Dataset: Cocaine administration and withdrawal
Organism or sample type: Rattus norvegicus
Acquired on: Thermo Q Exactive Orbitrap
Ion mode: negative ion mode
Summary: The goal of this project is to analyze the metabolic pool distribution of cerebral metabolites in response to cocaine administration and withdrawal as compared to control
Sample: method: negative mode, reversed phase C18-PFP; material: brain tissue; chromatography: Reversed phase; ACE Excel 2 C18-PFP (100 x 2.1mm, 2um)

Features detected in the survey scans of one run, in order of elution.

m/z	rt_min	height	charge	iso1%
189.4	4.90	1.4e6	-	-
241.2	4.91	7.4e5	1	18
188.4	4.91	1.6e5	-	-
215.2	4.91	6.2e4	1	12
112.0	4.94	1.7e5	-	-
422.3	4.95	8.2e4	1	31
412.9	4.99	9.0e4	1	12
514.4	4.99	6.4e4	1	31
781.3	5.00	8.5e4	-	-
445.0	5.00	6.3e4	1	15
401.3	5.00	5.8e4	1	23
379.3	5.01	1.6e6	1	19
241.2	5.01	3.3e5	1	14
243.2	5.01	1.2e5	-	-
407.4	5.01	8.7e5	1	26
837.6	5.01	8.9e4	1	61
815.4	5.01	7.3e4	1	50
223.2	5.04	9.7e4	1	16
243.2	5.05	2.0e6	1	15
269.2	5.06	2.3e5	1	18
221.2	5.07	1.7e6	1	14
197.1	5.07	1.4e5	1	14
277.1	5.08	5.5e5	1	16
255.2	5.08	1.0e5	1	21
327.2	5.08	5.3e4	1	29
249.2	5.10	2.3e5	1	19
271.2	5.12	7.2e5	1	18
241.2	5.13	2.4e5	1	18
659.2	5.13	1.8e5	1	30
681.3	5.13	6.6e4	1	46
317.2	5.13	3.4e5	1	11
635.2	5.14	8.5e5	1	28
657.3	5.14	2.7e5	1	23
295.3	5.14	1.8e5	1	19
223.2	5.16	2.2e6	1	16
391.3	5.16	1.5e5	1	25
293.0	5.16	8.4e4	1	19
247.1	5.17	9.6e6	1	15
363.2	5.17	4.2e5	1	22
211.2	5.17	3.4e5	1	17
494.8	5.17	1.8e5	-	-
199.2	5.17	1.6e6	1	16
661.3	5.17	8.1e5	1	28
683.3	5.17	2.8e5	1	25
297.2	5.18	7.1e5	1	19
330.2	5.18	1.1e5	-	-
285.3	5.19	1.2e5	-	-
445.2	5.19	6.3e4	1	39
397.2	5.21	7.0e4	-	-
339.4	5.21	8.4e4	-	-
265.2	5.22	1.3e5	1	15
261.2	5.22	6.8e4	1	18
225.2	5.23	9.7e6	1	14
663.3	5.23	1.1e5	1	25
286.2	5.23	8.9e4	-	-
297.2	5.23	9.6e5	-	-
499.0	5.23	4.7e5	1	39
474.7	5.23	1.9e5	1	36
273.2	5.23	1.2e5	1	21
498.0	5.23	7.9e4	-	-
249.2	5.24	1.6e7	1	16
438.9	5.24	1.7e5	-	-
237.2	5.24	1.4e5	1	13
462.2	5.24	1.1e5	-	-
295.0	5.24	9.2e4	-	-
592.5	5.24	6.8e4	-	-
213.2	5.25	2.5e7	1	14
299.2	5.25	3.5e6	1	21
426.7	5.25	4.7e5	-	-
462.9	5.25	2.6e5	1	35
258.9	5.25	1.4e5	-	-
591.2	5.25	1.2e5	-	-
428.1	5.25	8.0e4	-	-
568.9	5.25	7.7e4	1	44
364.9	5.25	6.4e4	-	-
429.0	5.25	5.8e4	-	-
385.0	5.25	7.8e4	1	25
275.2	5.27	5.7e6	1	20
233.2	5.27	7.5e4	-	-
630.6	5.27	6.6e4	-	-
263.3	5.27	1.4e5	1	18
311.2	5.28	7.9e5	1	18
287.3	5.28	1.1e5	1	22
542.2	5.28	1.0e5	1	20
372.8	5.28	7.5e4	1	33
251.2	5.29	7.4e6	1	17
239.3	5.29	2.7e6	1	13
617.3	5.29	1.5e6	1	33
398.8	5.29	1.4e6	1	17
291.2	5.29	2.6e5	-	-
606.9	5.29	1.5e5	1	46
503.2	5.29	8.1e4	-	-
269.3	5.29	6.3e4	-	-
373.1	5.29	6.0e4	-	-
281.3	5.29	3.1e6	1	19
354.9	5.29	1.1e6	1	15
518.2	5.29	1.8e5	1	28
904.5	5.29	7.5e4	1	41
421.3	5.29	6.5e4	1	41
928.8	5.29	5.6e4	1	92
254.4	5.30	6.3e6	1	15
593.3	5.30	2.2e6	1	25
397.6	5.30	1.7e5	-	-
583.1	5.30	1.6e5	1	54
610.2	5.30	1.1e5	-	-
478.8	5.30	9.0e4	-	-
227.2	5.30	2.3e7	1	17
454.8	5.30	5.6e5	-	-
494.3	5.30	4.2e5	-	-
482.2	5.30	1.9e5	-	-
939.2	5.30	8.7e4	-	-
257.3	5.30	5.4e4	-	-
301.2	5.31	5.1e7	1	22
569.4	5.31	1.6e6	1	30
505.1	5.31	7.3e5	-	-
601.6	5.31	3.2e5	-	-
322.9	5.31	2.8e5	-	-
528.5	5.31	2.6e5	-	-
656.5	5.31	1.8e5	1	48
272.9	5.31	1.4e5	-	-
285.3	5.31	5.4e4	-	-
277.3	5.32	3.5e7	1	18
602.7	5.32	5.3e6	-	-
578.8	5.32	4.3e6	1	21
632.9	5.32	3.7e5	-	-
504.4	5.32	3.4e5	-	-
660.3	5.32	2.5e5	1	45
604.9	5.32	2.2e5	-	-
657.9	5.32	2.1e5	-	-
385.1	5.32	7.7e4	-	-
516.4	5.32	7.1e4	-	-
295.3	5.32	5.6e4	-	-
554.8	5.32	3.6e6	1	21
265.3	5.32	3.4e5	1	23
346.4	5.32	7.9e4	-	-
611.0	5.32	7.4e4	-	-
566.6	5.32	5.7e4	-	-
347.2	5.32	5.5e4	-	-
325.2	5.33	1.7e6	1	21
531.8	5.33	6.9e5	1	41
530.0	5.33	5.6e5	-	-
608.9	5.33	2.8e5	-	-
285.8	5.33	1.1e5	-	-
636.4	5.33	9.4e4	-	-
366.5	5.33	6.2e4	-	-
253.2	5.34	1.1e8	1	16
506.9	5.34	3.1e7	1	23
298.9	5.34	1.2e6	1	16
895.1	5.34	1.4e5	1	40
293.3	5.34	1.3e5	-	-
333.4	5.34	8.6e4	-	-
337.2	5.34	7.7e4	-	-
585.3	5.34	7.5e4	-	-
920.0	5.34	5.3e4	-	-
619.3	5.34	4.1e6	1	31
505.8	5.34	2.7e6	-	-
520.3	5.34	5.7e5	-	-
612.4	5.34	1.3e5	1	61
365.7	5.34	1.3e5	-	-
717.5	5.34	8.3e4	-	-
685.5	5.34	8.2e4	-	-
622.6	5.34	6.7e4	-	-
503.2	5.34	5.8e4	-	-
595.3	5.35	4.3e6	1	31
494.9	5.35	1.7e6	1	26
494.2	5.35	6.7e5	-	-
921.1	5.35	1.1e5	-	-
648.9	5.35	1.1e5	-	-
556.5	5.36	8.2e5	-	-
896.4	5.36	6.1e4	-	-
271.4	5.36	5.4e4	-	-
241.3	5.36	1.0e7	1	14
532.5	5.36	2.7e5	-	-
315.3	5.36	1.4e5	-	-
327.3	5.37	8.1e6	1	23
630.7	5.37	1.1e6	1	41
533.0	5.37	5.5e5	-	-
391.6	5.37	6.1e4	-	-
400.8	5.37	5.6e4	-	-
303.3	5.37	4.8e7	1	20
582.8	5.37	1.2e7	1	33
607.9	5.37	2.4e6	-	-
605.8	5.37	1.3e6	-	-
521.2	5.37	4.7e5	-	-
481.3	5.37	4.7e5	1	38
654.4	5.37	2.9e5	-	-
784.4	5.37	1.8e5	-	-
348.6	5.37	1.7e5	-	-
604.4	5.37	1.1e5	-	-
645.5	5.37	1.0e5	-	-
760.9	5.37	9.1e4	-	-
610.6	5.37	7.8e4	-	-
517.2	5.37	6.7e4	-	-
363.1	5.37	6.7e4	-	-
641.5	5.37	5.8e4	-	-
279.3	5.38	7.2e7	1	20
558.9	5.38	1.4e7	1	30
339.3	5.38	1.9e6	1	26
558.0	5.38	1.5e6	-	-
581.6	5.38	1.4e6	-	-
638.3	5.38	8.2e5	1	29
325.1	5.38	4.3e5	-	-
634.9	5.38	4.2e5	1	54
580.9	5.38	4.1e5	-	-
629.6	5.38	3.5e5	-	-
662.3	5.38	3.1e5	1	44
349.2	5.38	1.6e5	-	-
297.3	5.38	1.6e5	1	18
386.9	5.38	8.9e4	-	-
948.3	5.38	5.3e4	-	-
621.3	5.39	6.0e5	1	39
324.7	5.39	5.3e5	-	-
545.9	5.39	1.2e5	-	-
392.1	5.39	9.1e4	-	-
346.4	5.39	8.0e4	-	-
611.5	5.39	6.5e4	-	-
546.9	5.39	1.7e6	-	-
571.5	5.39	2.5e5	-	-
291.3	5.39	2.0e5	1	31
634.0	5.39	1.8e5	-	-
759.6	5.39	5.7e4	-	-
939.6	5.39	5.7e4	-	-
329.3	5.40	3.9e7	1	24
267.3	5.40	1.4e7	1	19
608.9	5.40	1.5e6	1	33
658.2	5.40	9.2e5	-	-
659.7	5.40	7.9e5	1	66
534.6	5.40	5.2e5	-	-
374.9	5.40	1.9e5	-	-
312.9	5.40	1.3e5	-	-
857.5	5.40	1.1e5	-	-
598.8	5.40	7.5e4	-	-
656.6	5.40	5.9e4	-	-
345.3	5.41	1.9e5	-	-
483.3	5.41	1.6e5	-	-
496.1	5.41	7.3e4	-	-
584.4	5.41	6.3e5	-	-
221.2	5.41	1.4e5	-	-
317.3	5.41	1.2e5	-	-
285.5	5.41	1.1e5	-	-
533.7	5.41	1.0e5	-	-
522.2	5.42	4.2e6	1	26
559.9	5.42	7.7e5	-	-
634.9	5.42	2.5e5	1	41
381.3	5.42	7.6e4	-	-
255.3	5.43	1.2e8	1	18
510.9	5.43	4.0e7	1	24
305.3	5.43	2.0e7	1	22
597.4	5.43	4.1e6	1	28
509.5	5.43	1.7e6	-	-
610.9	5.43	1.3e6	1	35
583.5	5.43	3.1e5	-	-
637.1	5.43	2.3e5	-	-
544.4	5.43	2.0e5	-	-
651.1	5.43	1.9e5	-	-
435.2	5.43	1.9e5	-	-
367.6	5.43	1.3e5	-	-
850.3	5.43	7.7e4	-	-
510.0	5.43	5.3e6	-	-
560.9	5.43	5.0e6	-	-
300.9	5.43	1.3e6	1	25
587.9	5.43	2.0e5	-	-
896.8	5.43	1.7e5	-	-
351.2	5.43	1.6e5	-	-
601.1	5.43	7.4e4	-	-
536.4	5.44	2.4e6	-	-
293.3	5.44	4.0e5	-	-
537.0	5.45	5.5e6	1	26
473.4	5.45	2.8e6	1	32
267.3	5.45	4.2e5	-	-
365.2	5.45	1.1e5	-	-
548.9	5.45	2.9e5	-	-
393.9	5.45	1.5e5	-	-
648.6	5.45	8.5e4	-	-
950.6	5.45	6.4e4	-	-
999.3	5.45	5.7e4	-	-
548.1	5.45	5.6e4	-	-
281.3	5.46	1.4e8	1	19
562.9	5.46	6.6e7	1	31
326.9	5.46	2.0e6	1	25
586.6	5.46	9.0e5	1	27
613.0	5.46	8.4e5	1	43
585.5	5.46	8.3e5	-	-
627.0	5.46	3.0e5	-	-
890.6	5.46	2.0e5	-	-
889.5	5.46	1.9e5	-	-
311.3	5.46	1.0e5	-	-
687.7	5.46	6.7e4	-	-
521.2	5.46	6.2e4	-	-
480.5	5.46	5.7e4	-	-
562.1	5.47	9.6e6	-	-
355.4	5.47	2.2e5	-	-
923.2	5.47	1.9e5	-	-
802.4	5.47	1.7e5	-	-
947.2	5.47	1.2e5	-	-
649.9	5.47	7.5e4	-	-
822.4	5.47	7.5e4	-	-
640.4	5.47	1.6e6	1	28
498.3	5.47	1.2e6	1	28
996.7	5.47	1.2e5	-	-
877.2	5.48	1.0e5	-	-
972.7	5.48	7.1e4	1	58
761.6	5.48	5.8e4	-	-
551.0	5.49	1.7e6	1	33
550.1	5.49	3.8e5	-	-
684.9	5.49	7.0e4	-	-
600.1	5.49	6.4e4	-	-
335.2	5.49	6.3e4	-	-
663.7	5.49	5.8e4	-	-
331.3	5.49	9.0e6	1	24
601.0	5.49	1.4e5	-	-
415.1	5.49	5.8e4	-	-
248.2	5.50	2.4e5	1	25
302.5	5.50	1.8e5	-	-
303.4	5.50	1.0e5	-	-
301.4	5.50	7.2e4	-	-
319.3	5.51	3.3e5	1	22
576.4	5.51	7.1e4	-	-
684.5	5.51	6.8e4	-	-
834.6	5.51	6.5e4	-	-
862.1	5.51	6.5e4	-	-
685.5	5.51	5.4e4	-	-
269.3	5.52	1.7e7	1	19
450.3	5.52	1.1e6	1	30
205.2	5.52	1.0e6	1	14
538.8	5.52	5.6e5	1	27
253.3	5.52	1.4e5	-	-
901.0	5.52	1.3e5	1	41
533.8	5.52	7.1e4	-	-
307.3	5.52	3.4e6	1	21
539.3	5.52	1.7e5	-	-
538.3	5.52	1.2e5	-	-
339.3	5.52	8.0e4	-	-
476.3	5.53	4.1e5	1	25
833.6	5.53	1.3e5	-	-
871.5	5.53	9.7e4	1	20
875.3	5.53	6.6e4	-	-
357.3	5.54	4.2e5	1	22
295.3	5.56	3.4e6	1	21
615.9	5.56	7.9e4	1	27
500.3	5.56	8.6e5	1	29
614.3	5.57	2.1e5	-	-
431.2	5.57	8.8e4	-	-
636.5	5.57	3.3e6	-	-
364.2	5.57	6.0e5	-	-
634.7	5.57	2.3e5	-	-
640.6	5.57	1.3e5	-	-
978.0	5.57	1.1e5	-	-
650.5	5.57	1.1e5	1	45
664.6	5.57	9.2e4	1	14
975.8	5.57	8.8e4	-	-
945.6	5.57	6.1e4	-	-
571.5	5.57	5.8e4	1	38
960.6	5.57	5.4e4	-	-
318.5	5.58	5.0e7	1	20
317.7	5.58	1.7e7	-	-
637.5	5.58	5.0e6	1	40
476.3	5.58	1.9e6	1	22
953.0	5.58	2.0e5	-	-
315.7	5.58	1.9e5	-	-
613.4	5.58	1.1e5	-	-
351.4	5.58	7.5e4	-	-
660.2	5.58	6.0e4	1	36
317.5	5.59	7.8e6	-	-
897.6	5.59	7.2e4	1	64
993.2	5.59	7.1e4	-	-
602.3	5.59	1.8e6	1	26
601.3	5.59	6.2e5	-	-
333.4	5.59	2.4e5	-	-
600.3	5.59	1.8e5	-	-
334.4	5.59	1.3e5	1	9
590.5	5.60	8.4e4	-	-
673.2	5.60	5.7e4	-	-
283.3	5.61	7.3e7	1	19
566.9	5.61	1.2e7	1	35
566.0	5.61	1.9e6	-	-
328.9	5.61	6.8e5	1	18
616.1	5.61	3.9e5	1	22
824.5	5.61	3.7e5	-	-
615.2	5.61	1.9e5	-	-
589.5	5.61	1.0e5	-	-
367.1	5.61	8.9e4	-	-
353.5	5.61	7.5e4	-	-
925.6	5.61	6.9e4	-	-
563.9	5.61	6.6e4	-	-
395.8	5.61	6.4e4	-	-
249.3	5.61	6.1e4	-	-
231.3	5.61	7.2e4	-	-
884.6	5.61	6.8e4	1	49
607.3	5.61	5.8e4	1	27
464.3	5.62	1.0e5	1	14
452.3	5.63	5.9e4	-	-
578.1	5.63	1.6e5	1	39
592.0	5.63	1.5e5	-	-
684.9	5.65	7.9e4	-	-
359.3	5.65	7.2e4	-	-
875.5	5.65	6.5e4	1	78
309.3	5.65	3.1e6	1	21
508.5	5.65	7.5e4	1	33
759.6	5.66	5.7e4	-	-
